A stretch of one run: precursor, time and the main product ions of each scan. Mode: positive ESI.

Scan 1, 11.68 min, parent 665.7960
mz_array = [136.062, 351.227, 447.292, 452.285, 475.291, 481.299, 505.329, 533.328, 591.376, 621.421, 649.411, 651.424, 651.768, 652.105]
intensity_array = [422, 360, 542, 546, 465, 461, 337, 341, 376, 469, 372, 1000, 798, 388]

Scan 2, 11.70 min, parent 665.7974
mz_array = [135.004, 136.061, 389.249, 409.261, 447.299, 475.288, 487.322, 505.335, 533.333, 649.415, 651.430, 651.766, 652.106, 663.467]
intensity_array = [395, 415, 328, 405, 425, 555, 365, 351, 395, 334, 539, 1000, 401, 418]

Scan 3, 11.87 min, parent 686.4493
mz_array = [135.003, 452.287, 533.330, 591.365, 670.781, 671.111, 671.443, 683.442, 684.445, 686.448]
intensity_array = [33, 37, 37, 31, 55, 40, 31, 50, 38, 1000]

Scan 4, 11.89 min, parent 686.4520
mz_array = [176.065, 365.101, 394.238, 423.260, 452.284, 475.292, 481.305, 510.326, 667.457, 670.781, 671.109, 672.121, 683.435, 686.448]
intensity_array = [28, 26, 51, 37, 24, 52, 27, 37, 26, 26, 32, 28, 53, 1000]

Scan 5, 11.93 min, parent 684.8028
mz_array = [135.008, 394.245, 452.283, 475.288, 481.309, 505.328, 539.350, 591.375, 649.422, 670.785, 671.118, 671.451]
intensity_array = [234, 246, 439, 422, 439, 237, 283, 289, 254, 633, 1000, 743]

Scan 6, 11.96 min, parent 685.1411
mz_array = [117.090, 176.066, 389.256, 409.263, 423.259, 438.286, 452.783, 533.332, 559.521, 670.786, 671.115, 671.450, 671.774, 683.461]
intensity_array = [294, 677, 394, 351, 365, 348, 564, 440, 624, 486, 1000, 323, 309, 337]

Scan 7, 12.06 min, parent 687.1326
mz_array = [176.065, 389.247, 438.289, 447.288, 467.314, 496.329, 671.116, 671.787, 681.683, 684.442, 685.430, 687.137]
intensity_array = [44, 21, 18, 18, 24, 18, 22, 19, 17, 19, 101, 1000]

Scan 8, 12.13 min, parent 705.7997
mz_array = [423.266, 533.333, 686.803, 687.458, 690.141, 690.462, 705.796]
intensity_array = [41, 41, 65, 41, 96, 85, 1000]

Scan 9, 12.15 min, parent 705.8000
mz_array = [176.060, 423.257, 452.297, 475.298, 481.296, 649.404, 686.802, 687.133, 690.129, 690.779, 705.794]
intensity_array = [52, 85, 55, 47, 39, 39, 62, 41, 57, 101, 1000]

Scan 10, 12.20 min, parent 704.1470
mz_array = [135.002, 176.066, 423.263, 423.766, 533.320, 649.423, 690.126, 690.468, 690.802]
intensity_array = [510, 345, 815, 349, 450, 470, 1000, 783, 739]

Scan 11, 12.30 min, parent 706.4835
mz_array = [87.046, 380.229, 409.276, 467.304, 475.293, 505.334, 690.127, 690.451, 706.479]
intensity_array = [29, 31, 50, 43, 29, 30, 39, 31, 1000]

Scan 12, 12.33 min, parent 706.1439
mz_array = [380.244, 437.277, 496.327, 563.376, 690.133, 706.145]
intensity_array = [49, 40, 48, 35, 40, 1000]

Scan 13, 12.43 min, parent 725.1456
mz_array = [394.237, 423.264, 685.430, 706.808, 709.471, 725.143]
intensity_array = [51, 56, 78, 74, 50, 1000]

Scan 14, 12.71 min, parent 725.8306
mz_array = [135.001, 438.288, 685.432, 725.827]
intensity_array = [54, 58, 104, 1000]

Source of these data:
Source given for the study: food metagenome
Acquired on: maXis
Run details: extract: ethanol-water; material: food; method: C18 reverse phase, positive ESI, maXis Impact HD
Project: GFOP - Food - Plate1-26;28
